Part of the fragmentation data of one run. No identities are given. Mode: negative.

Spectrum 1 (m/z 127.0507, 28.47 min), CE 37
126.9054 <1000>
127.0498 <7>

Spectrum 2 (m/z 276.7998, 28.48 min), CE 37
126.9052 <1000>
276.8000 <920>

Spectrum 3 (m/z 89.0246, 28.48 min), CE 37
89.0244 <1000>
72.3237 <890>
55.1576 <555>
59.0009 <534>
83.5137 <534>
55.3939 <532>
62.6568 <455>
67.7684 <448>
52.6296 <447>

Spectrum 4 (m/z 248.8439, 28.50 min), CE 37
98.9493 <1000>
248.8441 <156>
126.9054 <101>

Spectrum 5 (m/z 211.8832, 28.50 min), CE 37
126.9054 <1000>
211.8840 <106>

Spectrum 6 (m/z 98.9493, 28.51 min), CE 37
98.9493 <1000>
82.9544 <46>

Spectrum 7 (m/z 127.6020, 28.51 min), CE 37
72.4108 <1000>
92.4978 <682>
74.4418 <511>
53.5297 <511>
56.1104 <459>

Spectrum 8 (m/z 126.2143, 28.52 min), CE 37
126.2115 <1000>

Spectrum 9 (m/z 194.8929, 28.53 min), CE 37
126.9051 <1000>

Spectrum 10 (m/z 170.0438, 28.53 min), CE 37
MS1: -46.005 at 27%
102.0562 <1000>
71.2957 <305>
71.2992 <59>
63.8944 <58>
64.0747 <56>
147.2707 <56>
89.1934 <53>

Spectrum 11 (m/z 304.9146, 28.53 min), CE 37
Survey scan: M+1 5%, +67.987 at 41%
174.9564 <1000>
146.9616 <348>
118.9663 <85>

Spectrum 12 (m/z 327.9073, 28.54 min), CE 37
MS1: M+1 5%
126.9052 <1000>

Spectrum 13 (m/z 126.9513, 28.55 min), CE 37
126.9053 <1000>

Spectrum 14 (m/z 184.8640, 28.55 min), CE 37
126.9054 <1000>
184.8639 <439>
147.8266 <67>
62.9149 <56>

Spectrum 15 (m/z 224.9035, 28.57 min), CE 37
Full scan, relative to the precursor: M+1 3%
126.9054 <1000>

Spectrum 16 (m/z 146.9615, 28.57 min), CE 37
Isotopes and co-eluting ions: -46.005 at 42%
71.6060 <1000>
74.0925 <206>
50.0246 <199>
118.9667 <192>
58.7297 <184>

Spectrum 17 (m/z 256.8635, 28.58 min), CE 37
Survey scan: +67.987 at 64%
126.9051 <1000>

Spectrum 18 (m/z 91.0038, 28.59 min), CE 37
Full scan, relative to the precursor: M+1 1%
72.5536 <1000>
56.3214 <604>

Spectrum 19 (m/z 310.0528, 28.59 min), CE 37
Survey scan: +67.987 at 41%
102.0563 <1000>
174.0774 <395>
170.0440 <346>
126.9058 <301>

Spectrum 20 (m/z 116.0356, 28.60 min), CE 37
69.9011 <1000>
80.1362 <980>
80.7540 <977>
105.1058 <864>

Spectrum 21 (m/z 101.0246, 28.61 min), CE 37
84.9514 <1000>

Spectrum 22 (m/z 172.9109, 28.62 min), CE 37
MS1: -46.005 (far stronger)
75.0091 <1000>
154.9483 <372>
114.7447 <327>
103.4187 <294>
133.2648 <293>
122.6345 <235>

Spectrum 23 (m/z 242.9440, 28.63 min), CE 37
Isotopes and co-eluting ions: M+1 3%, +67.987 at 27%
174.9565 <1000>
146.9616 <542>
118.9666 <199>

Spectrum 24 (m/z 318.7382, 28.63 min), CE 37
318.7383 <1000>
126.9053 <287>
51.0660 <38>
272.2032 <32>

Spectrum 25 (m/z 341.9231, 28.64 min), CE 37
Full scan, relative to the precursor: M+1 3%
126.9054 <1000>

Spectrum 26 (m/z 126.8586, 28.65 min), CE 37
126.9052 <1000>

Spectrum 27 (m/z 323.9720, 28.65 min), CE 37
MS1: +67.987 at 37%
126.9052 <1000>
269.6985 <69>
123.2373 <66>
264.5917 <66>
114.7676 <62>

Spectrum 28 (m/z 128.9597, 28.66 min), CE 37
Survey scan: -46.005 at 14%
71.2340 <1000>
76.9984 <209>
71.2305 <198>
101.0956 <173>
99.7299 <169>
82.6613 <155>

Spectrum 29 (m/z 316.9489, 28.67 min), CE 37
126.9052 <1000>
112.9859 <158>

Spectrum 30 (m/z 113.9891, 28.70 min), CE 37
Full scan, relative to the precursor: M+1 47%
72.4452 <1000>
67.2017 <621>
82.9759 <548>
91.7701 <542>

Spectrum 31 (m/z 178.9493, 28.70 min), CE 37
150.9544 <1000>
122.9592 <283>
157.2840 <165>
96.3757 <156>
127.5197 <130>
82.4146 <127>

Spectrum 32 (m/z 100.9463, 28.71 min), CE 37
100.9463 <1000>
84.9514 <40>
71.7230 <10>

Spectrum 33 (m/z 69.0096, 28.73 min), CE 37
55.8280 <1000>
62.0885 <973>
57.3289 <927>
51.1708 <847>
55.9707 <827>

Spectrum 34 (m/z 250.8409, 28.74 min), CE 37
100.9464 <1000>
250.8406 <198>
126.9052 <103>

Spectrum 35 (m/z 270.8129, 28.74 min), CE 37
126.9053 <1000>
72.4017 <48>

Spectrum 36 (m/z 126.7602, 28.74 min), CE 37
126.9053 <1000>
127.0497 <12>

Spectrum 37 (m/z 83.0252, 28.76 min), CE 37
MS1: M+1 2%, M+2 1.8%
83.0252 <1000>
71.1069 <508>
76.3001 <83>
52.5116 <73>

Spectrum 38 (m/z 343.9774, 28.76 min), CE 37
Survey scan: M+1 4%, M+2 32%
98.9492 <1000>
154.1641 <180>
82.3906 <155>
315.1339 <139>
118.4955 <128>

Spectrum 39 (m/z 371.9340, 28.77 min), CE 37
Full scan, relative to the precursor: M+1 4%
126.9053 <1000>

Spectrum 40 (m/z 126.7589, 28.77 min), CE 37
126.9053 <1000>
127.0494 <10>

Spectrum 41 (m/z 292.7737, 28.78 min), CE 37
126.9054 <1000>
292.7739 <370>
72.4957 <45>

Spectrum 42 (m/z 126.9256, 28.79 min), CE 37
126.9054 <1000>

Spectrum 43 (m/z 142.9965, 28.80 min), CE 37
75.0089 <1000>
72.4016 <172>
72.3982 <158>
63.0495 <125>
54.4422 <124>
82.6228 <123>
88.6371 <121>

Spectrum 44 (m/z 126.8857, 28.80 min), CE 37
126.9053 <1000>
127.0492 <8>

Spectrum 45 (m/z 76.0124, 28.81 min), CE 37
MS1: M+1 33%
76.0122 <1000>
72.7815 <153>
70.5204 <146>

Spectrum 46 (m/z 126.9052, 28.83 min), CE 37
126.9052 <1000>

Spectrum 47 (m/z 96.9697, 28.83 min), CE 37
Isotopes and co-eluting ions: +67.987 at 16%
78.9592 <1000>
96.9699 <93>
93.9472 <64>
75.9902 <59>

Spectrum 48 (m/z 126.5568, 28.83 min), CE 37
126.9053 <1000>

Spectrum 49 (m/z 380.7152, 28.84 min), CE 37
126.9054 <1000>
380.7151 <105>

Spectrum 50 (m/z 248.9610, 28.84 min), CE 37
98.9492 <1000>
126.9053 <111>
112.9858 <46>

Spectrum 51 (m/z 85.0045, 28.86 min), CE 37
85.0043 <1000>
53.8658 <502>
51.9574 <427>
55.7872 <412>

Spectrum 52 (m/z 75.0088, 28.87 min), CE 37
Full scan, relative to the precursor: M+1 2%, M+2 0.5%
75.0090 <1000>
72.9933 <76>

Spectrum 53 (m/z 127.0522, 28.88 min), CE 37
126.9053 <1000>

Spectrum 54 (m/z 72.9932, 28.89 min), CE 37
72.9933 <1000>
65.5614 <679>
51.7012 <642>

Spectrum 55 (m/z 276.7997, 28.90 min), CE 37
126.9053 <1000>
276.7997 <889>

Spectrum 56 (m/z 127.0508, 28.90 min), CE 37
126.9053 <1000>

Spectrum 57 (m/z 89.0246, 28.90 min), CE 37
89.0245 <1000>
53.3084 <639>
53.7765 <566>

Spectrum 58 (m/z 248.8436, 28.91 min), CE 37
98.9492 <1000>
248.8436 <154>
126.9054 <108>

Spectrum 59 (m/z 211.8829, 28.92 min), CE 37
126.9053 <1000>
211.8833 <44>

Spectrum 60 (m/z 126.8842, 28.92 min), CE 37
126.9053 <1000>
127.0516 <14>

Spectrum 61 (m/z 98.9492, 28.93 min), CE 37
98.9492 <1000>
82.9543 <50>

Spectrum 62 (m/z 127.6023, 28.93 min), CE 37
72.4118 <1000>
72.4085 <987>
58.3136 <863>
92.2123 <851>
80.8527 <846>
124.3408 <801>
108.1592 <712>

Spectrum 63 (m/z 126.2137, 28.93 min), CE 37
126.2114 <1000>
92.5848 <469>
105.7660 <448>
96.8127 <364>

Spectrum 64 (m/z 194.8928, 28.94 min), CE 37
126.9053 <1000>

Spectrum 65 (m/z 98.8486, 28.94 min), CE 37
82.9544 <1000>

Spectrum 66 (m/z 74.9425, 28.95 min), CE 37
72.9934 <1000>

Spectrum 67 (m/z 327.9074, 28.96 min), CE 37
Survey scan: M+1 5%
126.9054 <1000>

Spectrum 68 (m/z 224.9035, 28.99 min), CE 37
126.9054 <1000>

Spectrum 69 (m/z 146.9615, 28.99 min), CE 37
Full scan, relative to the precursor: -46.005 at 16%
72.3979 <1000>
102.3553 <793>
55.0877 <724>
54.2750 <711>
88.2377 <694>
98.7218 <673>
120.8319 <673>
109.4909 <665>
117.8026 <651>
100.8853 <630>

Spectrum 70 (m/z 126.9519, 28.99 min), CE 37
126.9053 <1000>
127.0480 <5>

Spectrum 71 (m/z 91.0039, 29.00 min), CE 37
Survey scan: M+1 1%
71.6038 <1000>
61.8041 <229>

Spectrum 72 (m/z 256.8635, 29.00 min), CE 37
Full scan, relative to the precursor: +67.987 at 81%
126.9054 <1000>

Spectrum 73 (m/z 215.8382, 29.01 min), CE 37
215.8385 <1000>
126.9053 <469>
190.4872 <62>
170.8721 <56>
211.2931 <55>
74.4607 <55>
68.5148 <55>
101.4452 <54>

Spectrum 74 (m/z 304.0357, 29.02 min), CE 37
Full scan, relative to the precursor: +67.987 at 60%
272.7456 <1000>
280.9139 <937>
148.9976 <863>
259.1869 <826>

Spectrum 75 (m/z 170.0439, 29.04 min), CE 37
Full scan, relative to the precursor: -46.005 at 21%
102.0561 <1000>
93.3537 <75>
67.1056 <71>
66.3076 <64>

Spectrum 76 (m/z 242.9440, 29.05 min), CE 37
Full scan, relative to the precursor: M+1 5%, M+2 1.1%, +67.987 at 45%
174.9565 <1000>
146.9615 <568>
118.9664 <221>

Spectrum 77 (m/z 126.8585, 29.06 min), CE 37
126.9054 <1000>

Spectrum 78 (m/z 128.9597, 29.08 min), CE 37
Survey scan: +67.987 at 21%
71.2706 <1000>
74.3596 <195>
93.9129 <183>
51.3421 <181>
66.0504 <175>
70.6738 <173>

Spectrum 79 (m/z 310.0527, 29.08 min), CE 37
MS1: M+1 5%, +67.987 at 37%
102.0562 <1000>
170.0449 <789>
174.0775 <628>
145.0812 <452>

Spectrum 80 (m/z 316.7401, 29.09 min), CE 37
316.7402 <1000>
126.9052 <332>
112.9856 <34>

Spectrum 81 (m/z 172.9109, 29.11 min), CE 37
75.0089 <1000>
154.9477 <372>
90.0285 <179>
57.9839 <167>

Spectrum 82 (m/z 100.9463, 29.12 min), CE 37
100.9463 <1000>
84.9514 <47>

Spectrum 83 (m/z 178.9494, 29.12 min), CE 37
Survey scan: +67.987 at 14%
150.9547 <1000>
71.4891 <415>
122.9593 <215>
97.3892 <103>
71.4926 <101>
81.2741 <94>
163.9999 <87>
140.1886 <78>

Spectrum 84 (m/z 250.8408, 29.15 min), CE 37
100.9463 <1000>
250.8411 <162>
126.9054 <134>

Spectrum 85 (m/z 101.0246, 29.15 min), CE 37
84.9514 <1000>

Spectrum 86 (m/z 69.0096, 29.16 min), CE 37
69.0095 <1000>
50.7777 <696>
62.0381 <694>
53.9238 <624>
50.1282 <590>
50.2499 <586>

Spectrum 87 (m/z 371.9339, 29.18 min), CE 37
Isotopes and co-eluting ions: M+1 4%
126.9055 <1000>

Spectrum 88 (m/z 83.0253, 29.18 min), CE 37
83.0254 <1000>
72.4006 <157>
58.3980 <89>
51.4775 <88>
73.3117 <83>
58.4007 <81>
59.8502 <79>
58.6483 <76>

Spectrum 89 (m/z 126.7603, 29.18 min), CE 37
126.9053 <1000>
127.0514 <11>

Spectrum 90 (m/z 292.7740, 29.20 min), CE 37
126.9054 <1000>
292.7745 <242>
70.9940 <154>

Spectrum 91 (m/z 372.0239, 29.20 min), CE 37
126.9053 <1000>

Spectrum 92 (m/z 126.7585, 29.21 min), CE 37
126.9054 <1000>
127.0481 <5>

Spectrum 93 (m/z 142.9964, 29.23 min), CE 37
75.0089 <1000>
72.7829 <163>
93.9908 <147>
103.6412 <131>
59.5493 <130>
74.2037 <127>
141.2823 <122>
50.1164 <120>
64.8581 <112>

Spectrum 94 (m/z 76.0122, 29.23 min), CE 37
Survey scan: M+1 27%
76.0123 <1000>
66.1353 <134>
56.6875 <115>
53.9766 <112>
67.3882 <111>
58.9833 <110>
54.5148 <108>
59.5786 <107>
70.2579 <107>
67.6345 <105>

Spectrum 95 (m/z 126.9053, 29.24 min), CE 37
126.9053 <1000>

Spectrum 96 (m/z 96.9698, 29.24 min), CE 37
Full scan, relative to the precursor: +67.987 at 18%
78.9592 <1000>
71.1085 <104>
96.9698 <73>

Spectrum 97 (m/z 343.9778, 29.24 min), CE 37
98.9494 <1000>
295.4627 <253>
52.2226 <238>
148.3367 <233>
124.8249 <224>
241.4408 <220>

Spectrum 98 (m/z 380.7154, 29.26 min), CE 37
126.9052 <1000>
380.7158 <112>

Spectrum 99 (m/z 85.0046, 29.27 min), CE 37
85.0044 <1000>
69.5351 <600>
69.3372 <599>

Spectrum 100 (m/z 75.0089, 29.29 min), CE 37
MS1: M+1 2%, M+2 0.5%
75.0089 <1000>
72.9932 <64>

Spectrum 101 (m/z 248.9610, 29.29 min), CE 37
98.9492 <1000>
126.9051 <122>
112.9857 <56>

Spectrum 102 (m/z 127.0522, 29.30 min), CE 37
126.9054 <1000>

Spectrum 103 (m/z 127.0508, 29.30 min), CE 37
126.9054 <1000>
127.0500 <7>

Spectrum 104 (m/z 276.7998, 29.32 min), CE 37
126.9052 <1000>
276.7998 <842>

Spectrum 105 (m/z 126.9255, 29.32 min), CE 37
126.9052 <1000>
127.0495 <5>

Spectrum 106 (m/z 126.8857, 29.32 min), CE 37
126.9053 <1000>
127.0516 <7>

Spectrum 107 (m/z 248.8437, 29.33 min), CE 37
98.9490 <1000>
248.8436 <161>
126.9052 <133>
112.9859 <49>

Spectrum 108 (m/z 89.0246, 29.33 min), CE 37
89.0247 <1000>
63.6819 <445>

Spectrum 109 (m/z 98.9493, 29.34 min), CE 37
98.9494 <1000>
82.9545 <44>

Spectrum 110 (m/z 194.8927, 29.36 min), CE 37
126.9054 <1000>
71.1937 <43>
194.8927 <40>

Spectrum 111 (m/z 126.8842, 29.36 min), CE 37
126.9053 <1000>

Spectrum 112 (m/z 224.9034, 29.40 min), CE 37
126.9054 <1000>

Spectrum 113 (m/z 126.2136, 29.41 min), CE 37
126.2141 <1000>
62.3471 <516>
50.0549 <432>
91.9504 <404>

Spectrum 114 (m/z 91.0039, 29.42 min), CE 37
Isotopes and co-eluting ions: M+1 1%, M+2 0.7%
71.6059 <1000>
69.2882 <451>
56.7809 <448>
57.2641 <428>

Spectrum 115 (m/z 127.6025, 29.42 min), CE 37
73.7549 <1000>
59.6304 <967>
74.0722 <943>
65.1748 <922>

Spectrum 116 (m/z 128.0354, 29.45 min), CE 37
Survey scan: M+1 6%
128.0354 <1000>
105.4822 <100>
63.0666 <96>

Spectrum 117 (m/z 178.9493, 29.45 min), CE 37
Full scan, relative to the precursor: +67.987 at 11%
112.9859 <1000>
74.7098 <602>
63.9081 <558>
160.5499 <541>
54.9384 <489>

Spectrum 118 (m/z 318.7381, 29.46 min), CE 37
318.7385 <1000>
126.9054 <265>
72.6216 <26>
195.6184 <18>
199.4565 <14>
97.8508 <14>
61.7260 <14>
52.8734 <13>
52.4069 <12>

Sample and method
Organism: Mus musculus
Instrument: Thermo Q Exactive Plus Orbitrap
Sample: material: primary hepatocytes; time: 60 min after glutamine; genotype: GLS2 knockout; treatment: 5 mM glutamine resupply after glutamine-free medium; chromatography: Other; HILICpak VT50 2D column (150 mm x 2.0 mm, 5 µm particle size, Shodex, Japan)
Project: GLS2KO vs WT mouse hepatocytes
